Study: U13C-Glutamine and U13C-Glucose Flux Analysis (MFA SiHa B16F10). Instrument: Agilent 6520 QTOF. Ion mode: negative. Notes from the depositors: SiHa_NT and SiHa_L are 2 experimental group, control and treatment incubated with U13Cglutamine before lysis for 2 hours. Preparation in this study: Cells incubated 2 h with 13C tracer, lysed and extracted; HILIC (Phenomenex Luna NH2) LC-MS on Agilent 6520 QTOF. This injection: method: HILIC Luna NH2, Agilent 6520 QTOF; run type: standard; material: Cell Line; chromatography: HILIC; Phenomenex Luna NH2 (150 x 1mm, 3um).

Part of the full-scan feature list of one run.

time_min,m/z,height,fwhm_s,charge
2.23,411.107,9.7e2,21,-
2.23,334.140,9.6e2,13,-
2.23,345.098,8.8e2,8,-
2.25,489.297,1.1e3,7,-
2.26,402.312,1.1e3,11,-
2.26,681.523,7.9e2,7,-
2.26,121.031,7.5e2,14,-
2.28,235.113,1.0e3,17,-
2.28,287.056,7.9e2,13,-
2.28,586.346,7.3e2,23,-
2.30,465.160,1.3e3,9,-
2.31,338.330,1.4e3,14,-
2.31,367.229,1.2e3,12,-
2.31,367.339,1.2e3,14,-
2.31,150.985,8.3e2,16,-
2.33,585.342,1.5e3,25,-
2.33,459.300,1.0e3,12,-
2.33,334.308,8.9e2,15,-
2.33,350.305,8.8e2,8,-
2.33,219.174,8.5e2,14,-
2.35,227.200,1.1e3,36,-
2.36,587.332,8.2e2,17,-
2.38,223.134,8.8e2,7,-
2.40,267.109,8.7e2,21,-
2.40,655.421,8.1e2,17,-
2.40,330.290,7.9e2,25,-
2.40,428.343,7.6e2,7,-
2.41,396.348,1.6e3,21,1
2.41,655.585,1.2e3,22,-
2.43,390.814,9.9e2,16,-
2.43,461.310,9.9e2,14,-
2.43,713.595,8.6e2,21,1
2.45,417.319,1.5e3,10,-
2.45,388.815,1.2e3,10,-
2.45,384.814,8.4e2,7,-
2.45,284.265,7.7e2,17,-
2.45,269.040,7.3e2,12,-
2.46,403.310,1.7e3,17,-
2.46,775.614,1.5e3,10,1
2.46,785.673,1.2e3,11,1
2.46,605.443,1.2e3,5,-
2.46,386.818,1.1e3,16,-
2.46,406.296,9.4e2,14,-
2.46,773.623,7.5e2,9,-
2.48,404.309,1.4e3,5,-
2.48,545.424,1.2e3,14,1
2.48,761.576,9.5e2,14,1
2.48,731.588,9.3e2,15,1
2.48,656.587,9.0e2,15,-
2.48,241.215,8.5e2,9,-
2.48,535.373,8.2e2,10,-
2.50,171.138,1.3e3,46,-
2.50,261.055,1.2e3,7,-
2.50,674.254,1.0e3,17,-
2.50,637.208,8.3e2,36,-
2.50,481.174,7.7e2,13,-
2.51,187.973,1.5e3,7,-
2.51,681.532,1.5e3,16,1
2.51,673.251,1.4e3,18,-
2.51,587.322,1.3e3,13,1
2.51,281.248,1.2e3,12,-
2.51,593.361,1.1e3,7,-
2.51,202.055,1.1e3,8,-
2.51,198.952,1.0e3,6,-
2.51,827.982,9.2e2,6,-
2.51,1002.925,8.8e2,35,-
2.51,200.991,8.6e2,11,-
2.51,453.812,7.8e2,4,-
2.51,90.986,7.7e2,14,-
2.51,751.563,7.6e2,21,1
2.51,256.239,7.3e2,18,-
2.53,290.058,1.8e3,5,-
2.53,727.992,1.8e3,18,-
2.53,345.063,1.7e3,9,-
2.53,314.876,1.5e3,6,-
2.53,275.105,1.5e3,24,-
2.53,138.935,1.4e3,6,-
2.53,202.052,1.4e3,9,-
2.53,137.936,1.3e3,8,-
2.53,419.172,1.3e3,22,-
2.53,592.568,1.3e3,8,1
2.53,303.074,1.1e3,5,-
2.53,196.902,8.8e2,6,-
2.53,434.135,8.8e2,13,-
2.53,254.952,8.5e2,6,-
2.53,214.913,8.5e2,8,-
2.53,150.994,8.4e2,8,-
2.55,330.996,1.6e3,5,-
2.55,480.178,1.6e3,18,-
2.55,283.081,1.3e3,18,-
2.55,345.113,1.3e3,10,-
2.55,705.547,1.3e3,15,1
2.55,236.179,1.1e3,9,-
2.55,659.201,1.1e3,8,1
2.55,332.884,1.1e3,4,-
2.55,287.089,9.4e2,13,-
2.55,237.092,9.3e2,9,-
2.55,175.161,9.0e2,12,-
2.55,321.075,8.8e2,8,-
2.55,254.957,8.2e2,16,-
2.55,704.580,7.6e2,11,-
2.56,254.906,1.8e3,10,-
2.56,1015.984,1.3e3,15,-
2.56,176.929,1.3e3,16,-
2.56,419.300,9.6e2,6,-
2.56,323.073,8.0e2,5,-
2.56,751.571,7.6e2,21,-
2.56,335.901,7.6e2,9,-
2.58,357.121,1.4e3,11,-
2.58,635.207,1.4e3,46,-
2.58,519.114,1.3e3,17,-
2.58,411.102,1.1e3,9,-
2.58,121.035,1.0e3,20,-
2.58,358.881,1.0e3,6,-
2.58,234.154,8.9e2,10,-
2.58,465.291,8.7e2,9,-
2.58,753.560,8.5e2,24,-
2.58,628.540,7.3e2,18,-
2.60,393.098,9.4e2,17,-
2.61,519.106,1.1e3,6,-
2.61,525.139,8.0e2,12,-
2.61,1030.011,7.6e2,149,-
2.63,325.034,1.7e3,37,-
2.63,329.093,8.5e2,16,-
2.66,326.033,1.1e3,22,-
2.68,409.090,9.0e2,16,-
2.71,317.028,8.8e2,6,-
2.73,261.059,1.1e3,19,-
2.75,994.939,9.6e2,15,-
2.76,327.029,8.4e2,6,-
2.76,134.972,7.7e2,95,-
2.80,409.249,1.2e3,18,-
2.80,254.905,8.2e2,10,-
2.80,477.324,7.5e2,15,-
2.81,287.058,1.4e3,8,-
2.81,254.958,7.4e2,12,-
2.83,186.974,1.2e3,27,-
2.85,152.932,8.5e2,18,-
2.85,491.337,7.8e2,15,-
2.86,212.077,1.3e3,57,-
2.86,285.045,1.2e3,21,-
2.88,263.006,1.1e3,53,-
2.93,413.108,1.1e3,25,-
2.95,121.031,7.5e2,28,-
2.98,287.054,1.3e3,12,-
2.98,409.245,1.0e3,12,-
2.98,345.103,8.5e2,7,-
3.00,155.946,1.3e3,58,-
3.00,241.072,7.6e2,11,-
3.01,227.201,1.4e3,20,-
3.01,256.093,1.1e3,9,-
3.01,261.057,9.5e2,42,-
3.03,205.159,8.2e2,50,-
3.03,388.814,7.9e2,74,-
3.03,253.019,7.9e2,14,-
3.03,412.110,7.8e2,20,-
3.03,257.924,7.3e2,32,-
3.06,395.247,1.8e3,13,1
3.06,209.069,1.7e3,17,-
3.06,210.930,1.5e3,34,-
3.06,439.273,1.1e3,17,-
3.08,381.232,1.6e3,16,1
3.08,323.189,1.6e3,16,-
3.08,286.910,1.4e3,48,-
3.08,465.296,1.2e3,7,-
3.08,469.276,7.8e2,17,-
3.10,425.257,1.2e3,13,-
3.10,292.891,1.1e3,71,-
3.10,212.079,1.0e3,11,-
3.10,253.018,1.0e3,8,-
3.11,377.234,1.2e3,15,-
3.11,483.299,9.6e2,18,-
3.11,469.283,9.5e2,19,-
3.13,272.104,1.2e3,18,-
3.13,397.228,1.1e3,14,-
3.13,254.905,9.7e2,25,-
3.13,464.267,9.1e2,19,-
3.15,353.202,1.8e3,16,-
3.15,367.230,1.6e3,8,-
3.15,250.144,1.3e3,16,-
3.15,411.239,9.6e2,20,1
3.16,284.265,9.5e2,15,-
3.16,397.222,9.1e2,6,-
3.16,150.934,7.9e2,25,-
3.18,350.210,8.7e2,12,-
3.20,441.249,1.1e3,11,-
3.20,439.267,8.6e2,6,-
3.21,283.067,1.3e3,12,-
3.21,275.106,1.2e3,24,-
3.21,267.145,1.1e3,17,-
3.23,465.299,9.1e2,6,-
3.23,653.301,7.4e2,24,-
3.23,352.853,7.3e2,16,-
3.25,409.241,9.5e2,46,-
3.25,239.068,8.8e2,15,-
3.26,325.031,1.5e3,59,-
3.26,286.103,8.5e2,9,-
3.28,210.931,1.4e3,35,-
3.30,367.241,1.4e3,33,-
3.30,326.030,1.2e3,20,-
3.30,439.115,1.1e3,20,-
3.30,233.921,7.9e2,11,-
3.30,340.204,7.7e2,8,-
3.31,177.041,1.7e3,141,-
3.31,334.144,9.0e2,73,-
3.31,485.138,8.9e2,15,-
3.31,291.101,7.6e2,22,-
3.33,499.152,1.2e3,19,-
3.33,233.925,1.0e3,16,-
3.35,327.184,1.0e3,11,-
3.36,485.132,9.9e2,16,-
3.36,337.897,8.0e2,54,-
3.36,1002.914,7.4e2,17,-
3.38,407.157,8.7e2,39,-
3.38,345.086,7.7e2,7,-
3.40,234.922,7.6e2,13,-
3.45,352.856,7.7e2,17,-
3.46,177.039,1.3e3,37,-
3.48,549.319,9.0e2,21,-
3.48,121.030,7.9e2,26,-
3.48,727.992,7.8e2,49,-
3.50,186.973,1.1e3,43,-
3.50,272.101,1.0e3,28,-
3.53,248.046,1.0e3,18,-
3.56,393.288,1.0e3,40,-
3.56,435.082,8.6e2,19,-
3.58,235.179,1.4e3,9,-
3.65,253.019,1.1e3,30,-
3.65,312.296,7.9e2,19,-
3.65,386.814,7.8e2,17,-
3.66,263.008,1.0e3,14,-
3.68,285.046,1.3e3,13,-
3.68,174.060,9.9e2,46,-
3.68,390.809,8.1e2,17,-
3.70,297.276,1.1e3,12,-
3.70,135.049,1.1e3,28,-
3.70,192.070,1.0e3,34,-
3.70,290.063,8.6e2,26,-
3.70,261.059,8.2e2,8,-
3.71,599.234,1.3e3,100,-
3.73,339.325,1.1e3,18,-
3.73,138.938,8.2e2,18,-
3.75,468.995,1.6e3,23,-
3.75,286.912,9.0e2,16,-
3.75,198.065,8.4e2,17,-
3.76,281.247,1.5e3,21,-
3.78,275.105,1.4e3,33,-
3.78,365.264,1.0e3,13,-
3.78,286.104,9.1e2,17,-
3.78,418.077,8.6e2,64,-
3.78,187.097,7.3e2,11,-
3.80,266.150,1.1e3,31,-
3.80,475.220,1.0e3,23,-
3.81,367.248,1.0e3,7,-
3.81,245.185,7.9e2,20,-
3.83,393.292,7.5e2,5,-
3.88,89.025,1.5e3,48,-
3.88,275.108,1.4e3,6,-
3.90,326.031,1.4e3,44,-
3.95,312.044,1.8e3,63,-
3.95,297.246,1.5e3,20,-
3.98,367.355,9.5e2,19,-
3.98,409.222,8.6e2,7,-
3.98,198.955,7.7e2,56,-
4.00,212.076,9.7e2,25,-
4.01,314.041,1.3e3,36,-
4.01,329.092,7.8e2,21,-
4.03,174.058,9.6e2,25,-
4.05,272.097,1.2e3,28,-
4.08,292.889,9.1e2,15,-
4.08,261.061,8.4e2,10,-
4.10,176.929,8.1e2,41,-
4.10,609.078,7.4e2,14,-
4.11,228.207,1.5e3,11,-
4.11,430.128,8.7e2,14,-
4.13,393.018,1.5e3,63,-
4.15,121.031,8.2e2,46,-
4.15,119.976,7.6e2,9,-
4.16,228.204,9.9e2,6,-
4.18,940.000,8.1e2,70,-
4.20,248.044,1.7e3,54,-
4.20,191.055,9.2e2,37,-
4.21,192.070,9.8e2,27,-
4.21,213.185,9.0e2,9,-
4.23,352.856,8.6e2,78,-
4.23,388.819,7.8e2,7,-
4.28,443.133,1.7e3,86,-
4.28,253.019,1.4e3,46,-
4.28,302.221,9.9e2,24,-
4.30,272.092,9.9e2,15,-
4.31,395.193,9.8e2,14,-
4.33,395.186,9.2e2,14,-
4.33,388.814,8.7e2,26,-
4.33,442.139,8.6e2,11,-
4.36,241.076,8.2e2,7,-
4.38,275.106,1.7e3,77,-
4.38,241.216,8.3e2,19,-
4.38,409.234,7.5e2,8,-
4.40,468.995,1.7e3,44,1
4.40,345.106,8.7e2,8,-
4.40,212.074,7.7e2,9,-
4.40,198.953,7.5e2,8,-
4.41,289.059,1.8e3,34,-
4.41,325.029,1.1e3,11,-
4.41,200.172,9.6e2,7,-
4.41,274.051,7.8e2,30,-
4.43,285.185,1.2e3,15,-
4.43,326.031,1.0e3,11,-
4.43,286.102,9.4e2,44,-
4.43,291.100,8.3e2,25,-
4.45,406.160,1.6e3,22,-
4.45,177.039,1.6e3,14,-
4.45,314.045,7.7e2,5,-
4.45,297.188,7.3e2,8,-
4.46,285.179,1.0e3,9,-
4.46,318.147,8.0e2,30,-
4.48,194.937,1.8e3,20,-
4.48,325.032,1.2e3,30,-
4.48,212.078,8.2e2,16,-
4.48,329.092,7.4e2,17,-
4.50,275.103,1.4e3,10,-
4.50,192.069,1.2e3,109,-
4.50,267.156,9.8e2,19,-
4.50,345.095,8.9e2,9,-
4.51,293.176,1.2e3,29,-
4.51,958.980,9.1e2,19,-
4.51,354.854,7.5e2,12,-
4.53,237.084,1.4e3,7,-
4.58,367.238,8.8e2,8,-
4.58,332.267,8.8e2,5,-
4.60,155.946,1.5e3,72,-
4.60,212.075,8.7e2,10,-
4.61,176.982,1.3e3,144,-
4.61,237.087,1.3e3,14,-
4.61,248.043,8.5e2,14,-
4.63,358.874,7.4e2,20,-
4.65,429.124,1.2e3,15,-
4.65,325.028,9.5e2,6,-
4.66,138.019,1.4e3,24,-
4.66,235.180,1.3e3,50,-
4.66,284.268,1.1e3,57,-
4.66,314.038,8.1e2,12,-
4.66,233.926,7.6e2,14,-
4.68,393.019,8.1e2,9,-
4.70,272.100,1.1e3,34,-
4.70,332.270,1.1e3,11,-
4.70,256.238,8.0e2,16,-
4.71,261.127,7.5e2,8,-
4.75,263.005,1.4e3,42,-
4.75,150.042,1.0e3,24,-
4.76,465.154,1.5e3,9,1
4.76,393.289,8.0e2,34,-
4.76,313.194,7.6e2,7,-
4.76,212.076,7.5e2,9,-
4.80,335.905,8.1e2,21,-
4.83,291.097,7.8e2,11,-
4.85,126.953,1.3e3,15,-
4.85,352.854,1.0e3,29,-
4.85,254.907,7.3e2,17,-
4.86,406.162,1.3e3,8,-
4.86,274.054,9.7e2,71,-
4.86,138.017,7.8e2,25,-
4.88,285.046,1.6e3,72,-
4.88,335.900,9.4e2,40,-
4.90,329.093,9.3e2,18,-
4.95,435.084,1.1e3,119,-
4.95,202.053,9.2e2,108,-
4.95,345.094,8.5e2,16,-
4.96,254.903,7.5e2,8,-
4.98,186.973,1.1e3,111,-
4.98,439.114,7.6e2,27,-
4.98,407.159,7.4e2,22,-
5.00,409.239,1.1e3,17,-
5.00,393.287,7.6e2,29,-
5.00,257.153,7.4e2,18,-
5.03,325.028,1.2e3,18,-
5.05,253.018,1.3e3,35,-
5.05,356.994,9.1e2,66,-
5.08,263.005,1.4e3,21,-
5.10,176.982,1.5e3,59,-
5.11,235.180,1.2e3,7,-
5.11,212.075,9.7e2,31,-
5.11,396.867,9.4e2,6,-
5.13,337.898,1.0e3,67,-
5.13,115.075,9.2e2,18,-
5.15,334.143,9.6e2,103,-
5.16,288.909,1.2e3,33,-
5.16,241.218,8.4e2,21,-
5.18,318.148,8.1e2,40,-
5.20,465.160,1.7e3,12,-
5.21,227.201,1.5e3,25,-
5.23,325.030,1.8e3,35,-
5.23,261.057,9.8e2,28,-
5.25,326.032,1.6e3,26,-
5.25,407.157,7.6e2,15,-
5.25,352.851,7.4e2,12,-
5.26,209.073,1.7e3,13,-
5.26,326.028,9.6e2,7,-
5.30,210.930,1.8e3,63,-
5.30,442.134,1.1e3,53,-
